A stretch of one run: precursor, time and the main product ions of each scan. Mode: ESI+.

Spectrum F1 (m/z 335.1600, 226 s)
335.1612 <999>
81.0719 <128>
326.9279 <90>
154.9711 <87>
281.1839 <84>
112.9909 <81>
310.2440 <81>
160.9193 <75>
248.0169 <75>
80.9477 <72>
176.9391 <68>
267.8919 <68>
314.0965 <65>
173.0608 <53>

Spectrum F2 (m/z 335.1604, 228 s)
335.1648 <999>
184.9627 <217>
249.8984 <217>
85.1009 <141>
272.9808 <141>
218.0287 <126>
333.2074 <126>
145.0955 <121>
189.0523 <121>
210.0705 <121>
318.1551 <116>
189.0382 <111>
95.0867 <106>
165.0202 <101>

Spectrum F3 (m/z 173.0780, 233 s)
173.0781 <999>
151.9642 <114>
163.9724 <71>
145.0459 <69>
133.9304 <61>
149.9661 <61>
154.0858 <56>
149.9395 <53>
167.9828 <53>
131.0821 <43>

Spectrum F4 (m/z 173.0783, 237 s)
173.0771 <999>
97.0608 <146>
130.9939 <118>
149.9176 <113>
149.9595 <104>
138.1344 <99>
140.9490 <99>
167.0181 <80>
131.9309 <75>
141.9563 <57>

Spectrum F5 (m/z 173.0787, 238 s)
173.0780 <999>
150.0117 <167>
131.9302 <116>
132.0065 <101>
149.9590 <72>
160.9726 <69>
149.0122 <66>
167.9469 <66>
155.9752 <57>
156.9802 <36>

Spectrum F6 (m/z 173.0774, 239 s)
173.0780 <999>
149.9437 <170>
131.9252 <157>
154.9727 <132>
132.0045 <80>
150.0137 <67>
169.9812 <64>
155.9710 <39>

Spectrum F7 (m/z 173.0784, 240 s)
173.0796 <999>
149.9404 <160>
155.9743 <133>
133.9310 <99>
117.0725 <84>
150.0093 <76>
132.9323 <52>
137.9661 <52>
132.8875 <50>
132.9037 <50>

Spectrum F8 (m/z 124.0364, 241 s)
117.9578 <999>
80.0493 <800>
84.9577 <733>
115.9657 <700>

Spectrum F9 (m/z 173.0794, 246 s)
173.0768 <999>
82.0267 <107>
105.9752 <107>
151.9397 <104>
149.9737 <101>
169.9572 <101>
109.0614 <83>
128.0657 <72>
145.0999 <69>
115.0369 <63>
133.9239 <60>
167.9738 <54>
149.9377 <51>
92.9614 <48>

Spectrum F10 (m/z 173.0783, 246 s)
173.0768 <999>
131.9292 <176>
157.0977 <157>
149.9424 <123>
150.0104 <87>
148.9784 <81>
167.9539 <78>
153.9593 <62>
144.0002 <59>
126.9689 <56>
128.9809 <56>

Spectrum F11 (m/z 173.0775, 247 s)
173.0777 <999>
155.9798 <126>
140.0384 <119>
131.9721 <108>
130.9286 <105>
81.0698 <87>
84.9613 <79>
131.9301 <76>
154.9668 <76>
117.0669 <72>
132.9225 <72>
165.0047 <61>
103.0492 <58>
113.9419 <50>

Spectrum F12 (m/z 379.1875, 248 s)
379.1863 <999>
295.9885 <229>
320.0292 <113>
325.0333 <105>
308.9818 <98>
319.1917 <98>
346.9272 <94>
377.1161 <94>
258.1304 <90>
332.8173 <90>
177.9785 <86>
215.0893 <79>
293.0432 <79>
270.1725 <75>

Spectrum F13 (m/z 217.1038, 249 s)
217.1025 <999>
159.0052 <99>
213.0102 <65>
133.1676 <63>
135.9223 <55>
133.9350 <53>
208.9621 <53>
215.0229 <53>
128.9766 <44>
195.0266 <42>
215.1281 <40>
193.9226 <34>

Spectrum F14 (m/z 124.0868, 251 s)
124.0848 <999>
80.0448 <279>
79.0404 <261>
96.0430 <261>
115.9629 <216>
104.9426 <162>

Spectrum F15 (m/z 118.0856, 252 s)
118.0860 <999>
95.9527 <63>

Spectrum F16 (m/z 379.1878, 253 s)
379.1849 <999>
377.2865 <103>
332.2285 <95>
232.0212 <84>
229.0163 <81>
339.0273 <78>
361.2031 <75>
362.3923 <75>
303.0801 <73>
98.9833 <67>
151.9117 <64>
305.0421 <59>
224.8818 <53>
373.9716 <50>

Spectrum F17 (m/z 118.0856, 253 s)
118.0860 <999>
94.9438 <98>

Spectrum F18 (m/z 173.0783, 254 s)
173.0768 <999>
149.9403 <173>
163.0097 <105>
131.9306 <90>
150.9675 <87>
154.9674 <87>
113.9442 <65>
132.9612 <65>
164.0267 <65>

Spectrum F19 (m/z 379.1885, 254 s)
379.1868 <999>
129.0694 <123>
233.1170 <107>
249.0696 <100>
264.9456 <100>
302.9528 <100>
101.0591 <97>
355.1993 <97>
225.8955 <87>
278.0545 <80>
358.8259 <80>
198.8925 <70>
313.2043 <70>
199.0304 <63>

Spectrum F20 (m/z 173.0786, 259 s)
173.0793 <999>
131.9309 <154>
158.9817 <107>
150.0162 <78>
122.9887 <73>
149.9756 <63>
155.9669 <63>
128.9515 <58>
149.9379 <47>

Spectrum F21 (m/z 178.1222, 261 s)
178.1248 <999>
150.0799 <193>
139.0523 <100>
155.0281 <100>
120.0509 <90>
160.0452 <86>
161.0972 <80>
153.9310 <56>

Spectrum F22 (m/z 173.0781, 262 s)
173.0770 <999>
155.9744 <172>
149.9438 <104>
148.9874 <92>
131.9518 <82>
113.9584 <80>
158.0430 <75>
88.9529 <68>
137.0271 <68>
146.9879 <66>
155.1437 <54>
131.9307 <52>
151.9374 <52>
150.9394 <49>

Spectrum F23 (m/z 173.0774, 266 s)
173.0788 <999>
149.9429 <126>
153.9614 <99>
150.0167 <95>
92.8993 <76>
151.9300 <69>

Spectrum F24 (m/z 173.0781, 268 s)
173.0774 <999>
149.9375 <224>
151.8899 <110>
128.1065 <106>
150.0120 <106>
117.0692 <99>
112.9546 <87>
84.9573 <84>
150.9398 <80>
109.0588 <46>

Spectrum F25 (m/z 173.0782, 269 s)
173.0775 <999>
149.9393 <195>
131.9275 <151>
145.0646 <98>
128.9903 <95>
154.9727 <92>
154.0322 <68>
133.0634 <62>

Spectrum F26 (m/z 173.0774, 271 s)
173.0793 <999>
143.0545 <122>
144.0009 <101>
149.9967 <78>
131.0014 <71>
149.9619 <71>
92.8968 <67>
146.9991 <67>
164.9830 <67>
154.9681 <61>
165.0068 <61>

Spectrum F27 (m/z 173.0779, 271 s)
173.0780 <999>
149.9424 <126>
131.9311 <77>
155.9733 <74>
140.9882 <71>
113.9428 <66>
92.9656 <55>
149.0309 <47>

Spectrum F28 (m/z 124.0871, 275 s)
96.0417 <999>

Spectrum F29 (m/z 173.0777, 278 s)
173.0775 <999>
107.0791 <140>
131.9289 <117>
154.9819 <97>
154.9668 <89>
150.0094 <82>
169.9458 <78>
137.9636 <74>
112.9410 <51>

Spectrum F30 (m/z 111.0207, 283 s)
87.0034 <999>
99.0132 <833>
96.0064 <754>
97.0113 <596>
106.0152 <552>
98.0032 <491>
87.8984 <254>
88.0015 <254>
89.9411 <184>
97.0656 <149>
88.0907 <140>
89.0029 <114>
90.0049 <105>

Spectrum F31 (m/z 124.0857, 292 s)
124.0869 <999>
99.9460 <78>

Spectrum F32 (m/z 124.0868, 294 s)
124.0861 <999>
84.9549 <407>

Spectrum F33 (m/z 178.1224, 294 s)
178.1203 <999>
119.0486 <231>
98.8962 <126>
153.9365 <116>
160.9821 <109>
166.9477 <102>
136.9557 <85>
172.9642 <75>
120.0525 <71>
137.0681 <71>
159.9282 <68>
135.9251 <58>

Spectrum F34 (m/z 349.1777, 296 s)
349.1783 <999>
200.8676 <86>
131.0822 <71>
137.8948 <71>
332.8892 <71>
93.0665 <62>
127.0629 <62>
203.0855 <60>
307.0279 <55>
199.0686 <53>
275.9487 <53>
234.9228 <49>
130.9962 <46>
177.0034 <46>

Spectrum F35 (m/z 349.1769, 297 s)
349.1762 <999>
175.0100 <107>
291.2246 <102>
250.0651 <99>
325.0859 <84>
127.0639 <81>
203.1483 <81>
136.0571 <78>
338.4078 <75>
137.0453 <70>
241.8446 <67>
235.0045 <61>
224.0648 <52>
309.1302 <52>

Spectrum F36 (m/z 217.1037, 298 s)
217.1030 <999>
213.0382 <111>
148.9335 <108>
135.1204 <93>
151.9313 <90>
135.0571 <85>
133.9712 <80>
137.1338 <80>
150.9648 <80>
177.0176 <77>
133.9312 <62>
146.9935 <62>
210.9179 <62>
100.0378 <59>

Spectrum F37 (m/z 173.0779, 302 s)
173.0788 <999>
149.9408 <83>
170.0435 <74>
130.9399 <69>
132.9479 <55>
109.0586 <48>
113.9384 <48>

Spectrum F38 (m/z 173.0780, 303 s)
173.0786 <999>
149.9519 <220>
116.0004 <102>
144.9780 <102>
150.9594 <96>
128.9459 <83>
125.0978 <80>
137.1296 <67>
151.9210 <67>
156.9963 <67>
110.9735 <61>
125.9631 <61>
131.9319 <57>
113.0176 <54>

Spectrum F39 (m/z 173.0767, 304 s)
173.0788 <999>
149.9392 <266>
167.9709 <247>
135.0408 <182>
153.9602 <177>
112.0831 <149>
157.9692 <149>
130.9684 <145>
148.9884 <117>
125.9557 <112>
143.9646 <112>
155.9691 <98>
133.9259 <84>
150.0249 <84>

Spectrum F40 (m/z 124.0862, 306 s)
124.0879 <999>
113.9624 <227>

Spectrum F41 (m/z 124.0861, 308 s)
124.0865 <999>
115.9628 <148>

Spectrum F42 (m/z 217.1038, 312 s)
217.1070 <999>
135.9256 <142>
174.9531 <130>
210.9788 <100>
141.0724 <80>
212.9918 <74>
174.9712 <53>

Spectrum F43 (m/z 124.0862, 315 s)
124.0852 <999>
116.9717 <473>

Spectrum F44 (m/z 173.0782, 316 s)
173.0767 <999>
88.0744 <161>
153.9602 <132>
133.9306 <124>
149.9619 <102>
123.1142 <99>
145.9694 <84>
151.9361 <84>
167.9698 <73>
100.9321 <70>
144.9707 <70>
167.9541 <59>
131.9307 <40>

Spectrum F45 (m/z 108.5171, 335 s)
98.5123 <999>
108.5162 <196>
106.5240 <122>
76.0105 <116>
99.5134 <104>
105.5167 <104>
86.0068 <89>
97.5154 <73>

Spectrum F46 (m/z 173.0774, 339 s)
173.0772 <999>
131.9297 <181>
134.0430 <129>
163.9704 <101>
169.9350 <101>
101.1099 <95>
113.9369 <92>
105.0315 <83>
148.9805 <83>
150.0060 <71>
151.9569 <71>
90.9459 <61>
125.9623 <61>
133.9300 <61>

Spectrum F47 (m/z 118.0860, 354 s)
118.0855 <999>
101.0593 <80>

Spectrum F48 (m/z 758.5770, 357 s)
184.0731 <999>
758.5672 <344>
322.0563 <61>
185.0576 <44>
386.9432 <40>
370.7707 <34>
577.5085 <33>
82.0280 <32>
138.0581 <32>
756.5118 <30>
548.8480 <29>
239.2337 <28>
755.5238 <27>
184.0442 <26>

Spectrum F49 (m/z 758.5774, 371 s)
184.0721 <999>
758.5699 <583>
185.0756 <94>
124.9987 <71>
754.5290 <42>
363.2683 <39>
426.0901 <37>
755.5486 <37>
611.3438 <34>
747.8965 <32>
756.5629 <32>
494.3398 <31>
392.2858 <29>
683.6337 <28>

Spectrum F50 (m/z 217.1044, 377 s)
217.1050 <999>
210.9215 <205>
98.9739 <89>
150.9653 <75>
157.0936 <75>
173.9618 <58>

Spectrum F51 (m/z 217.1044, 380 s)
217.1043 <999>
193.9600 <109>
192.9730 <106>
162.0571 <102>
156.0794 <98>
132.9665 <94>
74.9375 <90>
181.1238 <90>
198.9471 <90>
133.9722 <75>
199.1655 <75>
115.9532 <72>
173.9817 <68>
133.9311 <49>

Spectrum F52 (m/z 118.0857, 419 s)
118.0851 <999>
76.9317 <48>

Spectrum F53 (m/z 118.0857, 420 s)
118.0855 <999>
94.9474 <131>

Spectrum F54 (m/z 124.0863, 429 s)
124.0892 <999>
81.0692 <122>
113.9626 <107>

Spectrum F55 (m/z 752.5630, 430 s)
361.2701 <999>
752.5598 <976>
184.0730 <896>
549.4897 <352>
362.2760 <286>
611.5386 <263>
484.2760 <249>
298.6859 <206>
133.0909 <164>
441.7870 <155>
541.1246 <155>
569.1498 <155>
264.2803 <150>
695.4839 <150>

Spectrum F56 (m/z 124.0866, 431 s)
124.0844 <999>
115.9666 <183>
102.9559 <96>

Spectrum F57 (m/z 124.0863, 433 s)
124.0849 <999>
81.0707 <112>
113.9599 <100>

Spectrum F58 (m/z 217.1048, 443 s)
217.1056 <999>
127.8379 <123>
193.9382 <110>
176.9547 <99>
158.0162 <86>

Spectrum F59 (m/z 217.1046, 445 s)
217.1041 <999>
208.0720 <127>
116.9673 <119>
117.0689 <99>
176.0234 <95>
151.9408 <83>
177.0958 <67>

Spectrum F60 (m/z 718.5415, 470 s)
577.5233 <999>
718.5466 <822>
184.0746 <564>
578.5111 <213>
292.1040 <135>
313.2744 <126>
81.0643 <112>
521.5273 <109>
579.5289 <107>
659.6371 <107>
197.0453 <95>
264.2744 <93>
577.2886 <90>
433.7593 <87>

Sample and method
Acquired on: maXis
Run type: blank
Dataset: CalTech murine model autism study
Tags: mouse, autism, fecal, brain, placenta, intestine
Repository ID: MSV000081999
